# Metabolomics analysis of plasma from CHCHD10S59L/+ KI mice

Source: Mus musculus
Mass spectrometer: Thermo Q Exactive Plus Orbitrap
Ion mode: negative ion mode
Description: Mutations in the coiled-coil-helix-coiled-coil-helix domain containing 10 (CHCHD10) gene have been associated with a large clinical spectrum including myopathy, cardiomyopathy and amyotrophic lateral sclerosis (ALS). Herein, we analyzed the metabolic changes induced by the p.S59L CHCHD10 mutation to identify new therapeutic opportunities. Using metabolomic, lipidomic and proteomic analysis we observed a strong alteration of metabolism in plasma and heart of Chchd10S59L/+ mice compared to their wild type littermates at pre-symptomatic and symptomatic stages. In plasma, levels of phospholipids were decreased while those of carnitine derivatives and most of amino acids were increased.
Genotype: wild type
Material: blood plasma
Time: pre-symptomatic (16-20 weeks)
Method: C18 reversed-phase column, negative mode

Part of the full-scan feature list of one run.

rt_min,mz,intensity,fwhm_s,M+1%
8.65,457.188,1.2e6,3,-
8.66,322.089,2.8e6,5,13
8.66,316.072,1.7e6,5,18
8.66,68.994,1.6e6,54,-
8.68,224.056,2.1e6,4,18
8.68,214.108,3.0e6,6,14
8.71,144.045,6.9e6,3,-
8.72,601.198,1.4e6,3,61
8.74,221.947,2.1e6,62,-
8.74,99.925,1.4e6,59,-
8.74,144.923,1.4e6,6,-
8.74,230.140,1.2e6,3,12
8.75,216.124,1.2e6,4,-
8.75,234.135,1.2e6,4,13
8.76,172.097,3.9e6,4,9
8.76,235.926,2.2e6,55,-
8.78,145.050,1.2e6,52,-
8.79,426.191,5.2e6,3,18
8.81,129.055,8.6e6,6,6
8.81,245.013,3.5e6,5,10
8.81,247.119,1.8e6,4,10
8.81,164.035,1.6e6,4,9
8.83,245.093,1.7e6,3,14
8.84,226.108,3.4e6,4,12
8.84,206.082,2.3e6,3,12
8.88,488.227,2.4e6,4,22
8.88,456.201,1.6e6,4,-
8.90,173.081,9.8e7,5,9
8.90,257.035,1.5e6,6,-
8.91,195.063,1.6e7,6,8
8.91,111.080,3.7e6,5,-
8.91,263.052,2.2e6,7,10
8.91,359.125,2.0e6,3,22
8.91,369.154,1.2e6,4,19
8.92,172.097,8.2e6,4,9
8.92,242.140,1.7e6,3,15
8.95,206.082,4.2e6,3,12
9.00,202.108,1.2e6,4,10
9.01,157.086,2.6e6,6,10
9.02,144.923,1.1e6,6,-
9.05,210.113,2.0e6,4,12
9.10,129.055,7.3e6,6,7
9.11,171.066,2.4e6,4,10
9.16,144.923,1.2e6,35,-
9.17,198.113,1.2e6,3,11
9.18,371.219,1.3e6,6,18
9.20,204.066,1.7e6,4,11
9.22,254.140,1.1e6,3,14
9.31,186.113,1.3e6,5,9
9.31,355.224,1.3e6,3,19
9.35,241.108,5.1e6,4,13
9.37,214.145,1.1e6,4,-
9.37,240.124,4.1e6,3,12
9.38,246.992,6.2e6,6,9
9.38,353.209,1.7e6,3,18
9.39,217.108,1.6e6,5,11
9.43,189.113,2.7e6,3,10
9.46,200.129,1.3e7,3,10
9.46,268.117,1.2e6,3,11
9.46,254.140,1.6e6,3,15
9.46,401.230,2.1e6,6,-
9.47,297.098,4.4e6,3,15
9.50,137.023,2.9e6,5,7
9.51,261.135,3.2e6,4,13
9.54,242.944,1.1e6,45,8
9.55,238.072,1.9e6,3,13
9.56,385.235,1.2e7,3,18
9.57,189.113,3.2e6,3,9
9.57,571.234,2.6e6,3,34
9.57,243.124,2.0e6,5,13
9.57,151.039,1.3e7,6,9
9.58,230.997,2.0e8,6,9
9.58,298.985,4.9e6,6,10
9.58,366.972,1.1e6,6,14
9.59,484.984,1.3e6,4,21
9.63,143.107,1.2e6,3,8
9.63,373.235,1.8e6,3,20
9.69,371.219,6.6e6,4,19
9.69,228.124,1.8e6,7,-
9.69,231.124,1.6e6,4,16
9.69,99.925,1.2e6,7,-
9.69,457.165,1.4e6,4,30
9.69,441.149,1.6e6,3,21
9.70,187.097,2.9e8,4,10
9.70,224.129,1.0e7,4,15
9.70,125.096,9.4e6,4,9
9.70,397.185,6.9e6,3,21
9.70,419.167,4.6e6,3,20
9.70,413.149,1.4e6,3,-
9.71,209.079,3.8e7,5,10
9.71,277.067,4.2e6,6,12
9.71,271.050,2.4e6,5,13
9.71,435.131,1.3e6,3,-
9.73,261.008,4.1e6,5,-
9.74,89.023,3.3e6,85,-
9.76,258.135,1.2e6,3,12
9.77,187.007,1.8e7,7,-
9.78,145.086,2.8e6,9,8
9.78,188.010,1.2e6,7,10
9.78,353.209,1.7e6,3,20
9.78,186.113,1.4e6,5,-
9.81,171.102,1.1e7,4,10
9.81,239.090,1.1e6,4,12
9.82,153.018,3.0e6,12,-
9.83,469.165,1.5e6,3,27
9.83,295.167,1.1e6,3,19
9.83,383.219,4.5e6,3,20
9.83,212.129,2.4e6,3,12
9.83,144.923,1.1e6,3,-
9.85,222.080,2.5e6,4,-
9.86,243.124,4.2e6,4,12
9.86,341.209,3.3e6,3,18
9.87,144.923,1.1e6,3,-
9.88,359.126,1.2e6,3,20
9.89,185.027,1.4e6,7,12
9.91,337.214,3.9e6,3,19
9.92,240.124,3.8e6,5,13
9.92,144.923,1.2e6,2,-
9.95,228.160,2.3e6,3,13
9.97,212.129,2.0e6,3,11
9.97,185.081,1.2e6,3,10
9.98,272.151,1.8e6,7,15
10.01,395.256,2.6e6,4,23
10.07,214.145,2.2e7,3,12
10.07,282.133,2.4e6,3,13
10.09,159.102,2.1e6,3,9
10.11,385.235,1.1e6,18,-
10.12,355.224,4.5e6,3,19
10.17,360.240,1.4e6,4,-
10.20,241.108,1.5e6,3,13
10.21,325.214,2.1e6,3,19
10.22,269.140,2.9e6,4,16
10.24,171.102,2.3e6,4,10
10.28,273.135,1.4e6,4,-
10.29,355.224,2.7e7,4,20
10.29,182.155,5.6e6,3,10
10.29,309.219,1.5e6,3,17
10.29,201.113,4.2e7,3,10
10.29,226.145,1.8e7,3,13
10.29,223.095,8.4e6,4,11
10.29,294.133,2.8e6,3,14
10.29,345.196,2.6e6,4,17
10.29,441.171,1.7e6,8,28
10.29,291.083,1.6e6,4,15
10.33,231.124,1.3e6,7,12
10.33,371.256,1.1e6,3,21
10.34,173.118,2.2e6,3,11
10.34,333.008,1.8e6,6,16
10.35,269.140,2.8e6,5,18
10.40,428.112,1.4e6,3,20
10.46,187.134,3.2e6,3,11
10.48,399.251,1.8e6,4,23
10.51,339.229,2.5e7,3,19
10.51,407.217,3.5e6,3,20
10.55,296.148,1.4e6,3,15
10.56,228.160,1.1e7,3,12
10.59,386.230,1.9e6,4,-
10.59,612.317,1.6e6,8,32
10.60,369.240,2.3e8,3,21
10.60,359.211,1.5e7,3,19
10.60,323.234,9.5e6,3,22
10.60,437.227,2.6e6,4,21
10.60,144.923,1.5e6,43,-
10.60,614.332,5.6e6,7,32
10.60,283.155,2.0e6,4,19
10.60,130.943,1.3e7,6,1
10.60,455.186,5.3e6,5,27
10.60,116.920,3.6e6,70,9
10.60,99.925,2.4e6,54,-
10.60,113.925,1.6e6,32,-
10.60,131.943,1.3e6,6,10
10.63,339.229,6.5e6,3,19
10.63,113.925,1.4e6,9,-
10.68,287.151,2.8e6,3,18
10.69,346.235,1.1e6,3,18
10.71,169.086,1.9e7,3,11
10.71,374.255,5.7e6,8,22
10.71,125.096,4.6e6,3,8
10.71,237.074,4.2e6,3,10
10.71,157.086,2.7e6,3,8
10.71,372.240,2.3e6,4,20
10.71,225.074,1.1e6,3,11
10.72,143.070,6.0e6,9,9
10.73,212.979,2.2e7,6,5
10.73,168.989,4.9e7,6,3
10.73,448.948,1.3e6,4,10
10.73,211.058,1.4e6,9,-
10.74,173.118,1.3e6,4,-
10.76,283.156,1.3e6,4,17
10.77,215.129,4.9e7,3,13
10.77,237.111,9.9e6,3,12
10.77,305.099,2.1e6,4,15
10.79,265.148,3.4e6,69,-
10.83,321.044,5.0e6,9,16
10.88,199.134,1.4e6,4,13
10.92,227.129,2.5e6,4,15
10.93,383.256,3.4e6,5,22
10.94,297.171,1.7e6,4,19
10.94,213.113,1.3e6,3,13
10.96,242.176,1.0e8,3,14
